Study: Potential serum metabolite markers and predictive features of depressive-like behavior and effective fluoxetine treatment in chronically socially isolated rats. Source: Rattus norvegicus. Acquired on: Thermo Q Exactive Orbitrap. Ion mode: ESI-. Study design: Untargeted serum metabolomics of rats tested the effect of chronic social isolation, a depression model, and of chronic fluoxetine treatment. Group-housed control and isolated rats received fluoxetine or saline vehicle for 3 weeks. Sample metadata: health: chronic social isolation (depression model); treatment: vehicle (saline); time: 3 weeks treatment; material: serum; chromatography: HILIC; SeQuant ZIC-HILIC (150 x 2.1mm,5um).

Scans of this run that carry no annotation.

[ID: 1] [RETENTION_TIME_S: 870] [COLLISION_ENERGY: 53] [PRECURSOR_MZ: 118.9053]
#m/z, Relative
58.956, 7178
66.238, 7642
72.099, 7612
80.690, 7979
83.804, 10000
88.533, 7676
103.462, 7905
110.089, 9688

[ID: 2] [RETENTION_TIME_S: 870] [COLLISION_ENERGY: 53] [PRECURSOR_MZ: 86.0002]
#m/z, Relative
50.378, 3005
86.000, 10000

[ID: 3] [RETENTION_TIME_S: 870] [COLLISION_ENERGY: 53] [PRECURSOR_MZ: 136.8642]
#m/z, Relative
55.741, 2017
56.685, 2037
60.208, 2476
70.526, 2040
70.760, 1840
92.992, 2299
93.035, 10000
136.864, 9912

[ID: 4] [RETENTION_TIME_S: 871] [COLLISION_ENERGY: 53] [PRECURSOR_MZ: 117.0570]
#m/z, Relative
61.668, 3860
73.030, 4810
75.347, 3813
84.469, 3467
99.927, 10000
117.057, 8076

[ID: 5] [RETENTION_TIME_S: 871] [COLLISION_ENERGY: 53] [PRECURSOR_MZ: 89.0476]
#m/z, Relative
71.014, 10000
87.009, 9826

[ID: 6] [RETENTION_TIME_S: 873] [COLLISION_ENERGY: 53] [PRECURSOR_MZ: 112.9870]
#m/z, Relative
68.996, 10000
85.030, 1686
95.947, 1144
103.986, 993

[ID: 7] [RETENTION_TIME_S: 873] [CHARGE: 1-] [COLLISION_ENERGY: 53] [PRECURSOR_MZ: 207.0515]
#m/z, Relative
51.908, 7051
108.135, 8359
133.951, 8052
191.245, 10000

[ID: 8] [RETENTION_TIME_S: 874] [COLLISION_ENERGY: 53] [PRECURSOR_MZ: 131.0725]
#m/z, Relative
75.938, 8750
85.067, 10000
89.878, 8506
126.138, 8789

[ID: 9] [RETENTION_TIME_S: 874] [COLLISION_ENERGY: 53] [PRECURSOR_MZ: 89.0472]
#m/z, Relative
71.014, 10000
72.993, 1774
87.009, 5112

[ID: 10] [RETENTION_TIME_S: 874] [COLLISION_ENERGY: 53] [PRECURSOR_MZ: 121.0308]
#m/z, Relative
54.769, 2003
81.345, 1896
84.960, 1874
89.491, 1995
95.398, 2094
119.287, 2052
121.031, 10000

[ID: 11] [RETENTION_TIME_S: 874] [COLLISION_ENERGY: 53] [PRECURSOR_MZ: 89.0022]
#m/z, Relative
71.014, 10000
87.009, 8408

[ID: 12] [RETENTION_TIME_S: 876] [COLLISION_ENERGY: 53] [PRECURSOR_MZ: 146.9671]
#m/z, Relative
61.988, 10000
87.926, 760
89.025, 689
102.950, 780

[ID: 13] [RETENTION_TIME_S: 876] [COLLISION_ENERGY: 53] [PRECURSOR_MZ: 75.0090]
#m/z, Relative
51.575, 720
55.861, 668
57.862, 872
62.716, 685
75.009, 10000

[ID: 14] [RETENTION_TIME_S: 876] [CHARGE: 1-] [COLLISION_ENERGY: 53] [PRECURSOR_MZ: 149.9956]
#m/z, Relative
83.652, 3796
102.637, 4097
106.007, 4204
107.922, 4219
118.289, 3765
146.361, 3750
149.995, 10000

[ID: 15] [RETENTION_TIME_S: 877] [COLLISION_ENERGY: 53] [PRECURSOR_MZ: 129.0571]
#m/z, Relative
50.504, 4243
65.989, 5112
66.799, 5283
73.098, 5767
74.764, 5371
78.855, 6011
91.975, 10000

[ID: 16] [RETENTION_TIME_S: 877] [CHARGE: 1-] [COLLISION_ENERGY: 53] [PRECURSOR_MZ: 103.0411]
#m/z, Relative
50.934, 6982
51.062, 5889
56.965, 9150
59.053, 6182
62.021, 6934
62.976, 7603
68.000, 9375
69.092, 9912
69.948, 7153
75.970, 8164
77.084, 7607
80.974, 10000
82.961, 8267
88.012, 7383
99.927, 8521

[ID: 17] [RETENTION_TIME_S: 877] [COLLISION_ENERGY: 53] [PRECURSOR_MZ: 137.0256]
#m/z, Relative
61.982, 1465
83.867, 1307
84.088, 1432
93.036, 10000
93.047, 1837
123.147, 1787
137.026, 2908

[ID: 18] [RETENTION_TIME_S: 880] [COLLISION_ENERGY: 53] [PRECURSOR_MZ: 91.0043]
#m/z, Relative
54.237, 7020
58.625, 8935
61.362, 8378
62.297, 9370
63.814, 8905
77.632, 8531
77.897, 9168
85.375, 10000

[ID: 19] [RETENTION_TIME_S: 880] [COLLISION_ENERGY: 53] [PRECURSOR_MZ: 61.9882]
#m/z, Relative
61.988, 10000

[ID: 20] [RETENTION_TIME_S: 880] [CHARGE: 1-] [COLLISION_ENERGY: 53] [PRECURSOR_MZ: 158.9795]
#m/z, Relative
61.243, 1048
91.481, 1169
98.331, 1220
102.990, 10000
120.617, 1282
130.985, 5903

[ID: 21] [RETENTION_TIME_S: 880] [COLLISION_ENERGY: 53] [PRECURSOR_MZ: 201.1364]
#m/z, Relative
55.030, 2032
61.670, 737
68.247, 837
79.116, 810
79.121, 853
80.200, 1076
89.025, 10000
131.084, 4971
189.311, 935

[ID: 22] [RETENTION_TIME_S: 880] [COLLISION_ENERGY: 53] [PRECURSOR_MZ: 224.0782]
#m/z, Relative
59.903, 7998
70.310, 10000
78.820, 9546
83.145, 8862
83.645, 8037
109.011, 9258
185.842, 8008
204.270, 9810

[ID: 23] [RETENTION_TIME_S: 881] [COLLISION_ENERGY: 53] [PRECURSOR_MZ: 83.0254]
#m/z, Relative
50.661, 3291
55.606, 3455
55.851, 3003
56.864, 3364
58.278, 3345
70.872, 3398
83.026, 10000

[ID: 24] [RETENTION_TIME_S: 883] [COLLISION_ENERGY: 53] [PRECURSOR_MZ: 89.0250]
#m/z, Relative
71.014, 294
87.009, 194
89.025, 10000

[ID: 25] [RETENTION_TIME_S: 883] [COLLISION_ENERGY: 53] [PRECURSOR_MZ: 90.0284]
#m/z, Relative
52.953, 375
54.077, 363
72.018, 424
90.028, 10000

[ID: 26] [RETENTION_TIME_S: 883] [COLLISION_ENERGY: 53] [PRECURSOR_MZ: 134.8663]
#m/z, Relative
59.014, 947
75.009, 1836
84.042, 752
134.867, 10000

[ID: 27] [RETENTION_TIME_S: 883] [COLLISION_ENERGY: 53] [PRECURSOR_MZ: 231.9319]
#m/z, Relative
53.034, 6816
94.034, 7817
187.941, 10000
196.998, 9536

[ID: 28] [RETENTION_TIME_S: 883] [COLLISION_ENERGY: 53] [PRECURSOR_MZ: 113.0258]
#m/z, Relative
68.996, 10000
81.628, 1174
82.342, 1097
85.030, 1086

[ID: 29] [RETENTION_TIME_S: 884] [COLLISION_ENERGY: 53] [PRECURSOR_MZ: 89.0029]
#m/z, Relative
71.014, 10000
87.009, 7529

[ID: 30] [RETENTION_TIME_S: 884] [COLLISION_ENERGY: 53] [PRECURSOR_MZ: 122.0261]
#m/z, Relative
55.958, 7158
94.031, 10000
98.112, 7158
122.026, 8403

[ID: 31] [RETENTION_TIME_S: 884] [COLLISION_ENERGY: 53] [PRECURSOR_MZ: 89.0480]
#m/z, Relative
71.014, 10000
87.009, 6385

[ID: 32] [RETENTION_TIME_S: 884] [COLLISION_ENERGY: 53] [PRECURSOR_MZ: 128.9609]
#m/z, Relative
73.868, 2957
78.245, 2788
84.944, 10000

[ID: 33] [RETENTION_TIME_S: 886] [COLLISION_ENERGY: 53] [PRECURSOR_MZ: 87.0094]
#m/z, Relative
52.916, 1722
58.221, 1740
59.820, 1661
63.801, 1700
64.690, 1775
67.073, 1565
75.629, 1801
87.009, 10000

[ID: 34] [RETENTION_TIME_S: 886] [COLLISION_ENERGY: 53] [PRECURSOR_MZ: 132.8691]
#m/z, Relative
50.425, 817
84.331, 709
88.289, 804
93.230, 736
120.618, 926
132.869, 10000

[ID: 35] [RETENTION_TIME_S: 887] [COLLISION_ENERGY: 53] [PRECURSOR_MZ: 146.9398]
#m/z, Relative
61.988, 10000
89.025, 790
102.950, 717
117.993, 385

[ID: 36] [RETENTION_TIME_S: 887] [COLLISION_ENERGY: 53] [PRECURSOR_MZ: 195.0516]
#m/z, Relative
59.014, 4822
75.009, 10000
87.095, 6123
195.052, 9541

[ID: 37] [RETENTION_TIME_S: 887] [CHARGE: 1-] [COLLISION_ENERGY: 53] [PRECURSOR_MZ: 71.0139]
#m/z, Relative
53.252, 3677
71.014, 10000

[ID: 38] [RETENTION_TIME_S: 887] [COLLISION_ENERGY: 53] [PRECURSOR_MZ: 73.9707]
#m/z, Relative
51.797, 7637
55.223, 8062
59.646, 9043
64.338, 8848
66.572, 8135
73.971, 10000

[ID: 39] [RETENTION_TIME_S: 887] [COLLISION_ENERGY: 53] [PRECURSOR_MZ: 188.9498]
#m/z, Relative
52.805, 6157
53.416, 6616
55.225, 6382
97.668, 8174
124.920, 10000
155.437, 8862

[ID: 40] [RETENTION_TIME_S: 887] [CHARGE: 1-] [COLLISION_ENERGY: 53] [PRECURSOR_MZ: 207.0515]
#m/z, Relative
57.721, 8379
62.954, 8413
74.529, 9624
85.518, 10000
124.317, 8872

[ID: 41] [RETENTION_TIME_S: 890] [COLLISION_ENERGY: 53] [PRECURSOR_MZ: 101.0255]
#m/z, Relative
59.013, 5513
59.590, 4331
62.356, 4153
73.030, 10000
77.653, 5107
79.384, 4319
79.831, 4683
101.025, 5356

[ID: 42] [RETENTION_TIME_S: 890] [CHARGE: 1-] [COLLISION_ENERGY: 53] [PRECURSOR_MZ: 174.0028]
#m/z, Relative
50.836, 365
59.271, 343
61.988, 10000
78.069, 444
86.281, 414
89.025, 555
103.704, 496
114.347, 430
122.266, 434
125.524, 486
132.337, 455
154.586, 465
163.568, 468

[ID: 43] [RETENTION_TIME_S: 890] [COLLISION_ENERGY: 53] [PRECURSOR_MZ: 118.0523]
#m/z, Relative
67.252, 5068
67.493, 5430
70.197, 5474
73.902, 4651
74.025, 10000

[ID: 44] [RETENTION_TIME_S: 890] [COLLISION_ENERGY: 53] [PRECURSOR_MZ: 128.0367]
#m/z, Relative
65.026, 3518
70.919, 3433
91.976, 3887
128.037, 10000

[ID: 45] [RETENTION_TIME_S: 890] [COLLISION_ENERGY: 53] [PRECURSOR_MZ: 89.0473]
#m/z, Relative
71.014, 10000
87.009, 5393

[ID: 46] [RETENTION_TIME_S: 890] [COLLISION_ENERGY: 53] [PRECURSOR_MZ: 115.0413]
#m/z, Relative
71.705, 10000
72.708, 7295

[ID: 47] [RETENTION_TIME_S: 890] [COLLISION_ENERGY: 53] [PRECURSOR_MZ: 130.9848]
#m/z, Relative
57.920, 4524
85.067, 4143
91.975, 4692
102.990, 10000

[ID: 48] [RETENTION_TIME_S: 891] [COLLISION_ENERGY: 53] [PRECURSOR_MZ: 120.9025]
#m/z, Relative
51.939, 8680
63.989, 8700
110.117, 10000

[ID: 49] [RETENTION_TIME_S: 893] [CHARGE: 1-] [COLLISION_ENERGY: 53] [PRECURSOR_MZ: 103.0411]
#m/z, Relative
51.024, 1366
57.034, 2256
59.014, 10000
73.030, 4216
103.041, 5122

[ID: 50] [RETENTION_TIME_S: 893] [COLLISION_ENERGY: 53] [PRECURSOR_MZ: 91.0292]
#m/z, Relative
54.417, 1565
61.228, 1545
63.733, 1552
64.488, 1442
70.205, 1525
71.472, 1592
75.519, 1628
84.480, 1597
91.029, 10000

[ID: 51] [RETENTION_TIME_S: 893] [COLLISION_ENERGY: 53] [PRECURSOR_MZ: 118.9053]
#m/z, Relative
58.621, 6826
58.960, 6943
64.819, 8169
79.806, 7993
88.598, 10000
90.568, 8662
92.242, 8862
98.596, 8276
100.229, 9492
104.835, 9375
110.727, 7573

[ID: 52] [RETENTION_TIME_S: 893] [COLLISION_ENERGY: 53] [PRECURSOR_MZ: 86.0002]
#m/z, Relative
55.830, 3193
58.264, 3538
58.808, 3540
86.000, 10000

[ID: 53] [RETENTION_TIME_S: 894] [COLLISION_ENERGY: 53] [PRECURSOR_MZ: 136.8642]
#m/z, Relative
58.256, 1854
61.500, 2031
64.148, 1707
71.188, 2119
91.974, 2102
93.035, 10000
100.464, 1908
134.664, 2037
136.864, 8691

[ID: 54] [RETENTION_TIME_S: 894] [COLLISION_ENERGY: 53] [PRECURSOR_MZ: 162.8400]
#m/z, Relative
72.450, 8296
82.350, 7725
89.574, 7920
94.023, 7852
98.839, 9731
121.397, 9678
128.706, 9683
162.841, 10000

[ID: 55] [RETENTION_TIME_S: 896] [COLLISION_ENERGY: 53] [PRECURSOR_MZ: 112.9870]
#m/z, Relative
52.391, 807
59.444, 793
67.465, 905
68.226, 876
68.996, 10000
69.996, 854
73.204, 936
75.923, 956
82.755, 896
96.141, 995

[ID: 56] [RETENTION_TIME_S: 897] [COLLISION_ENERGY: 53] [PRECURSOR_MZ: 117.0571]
#m/z, Relative
71.051, 3679
73.030, 8853
99.927, 10000

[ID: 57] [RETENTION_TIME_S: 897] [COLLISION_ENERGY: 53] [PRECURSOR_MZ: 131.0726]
#m/z, Relative
74.994, 4927
85.067, 5454
102.990, 10000
131.073, 6191

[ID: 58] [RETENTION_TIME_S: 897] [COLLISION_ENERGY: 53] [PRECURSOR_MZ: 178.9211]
#m/z, Relative
57.976, 10000
152.081, 8672
168.820, 9570

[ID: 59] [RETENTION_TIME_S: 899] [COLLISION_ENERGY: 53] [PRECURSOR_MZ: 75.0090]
#m/z, Relative
50.744, 805
53.420, 933
58.574, 845
59.760, 825
64.874, 890
75.009, 10000

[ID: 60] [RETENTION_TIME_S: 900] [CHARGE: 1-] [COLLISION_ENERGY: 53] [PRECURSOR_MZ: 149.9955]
#m/z, Relative
52.616, 7168
53.306, 7974
59.432, 7734
72.029, 8062
75.342, 8818
76.178, 8677
105.160, 9243
106.006, 9248
149.995, 10000
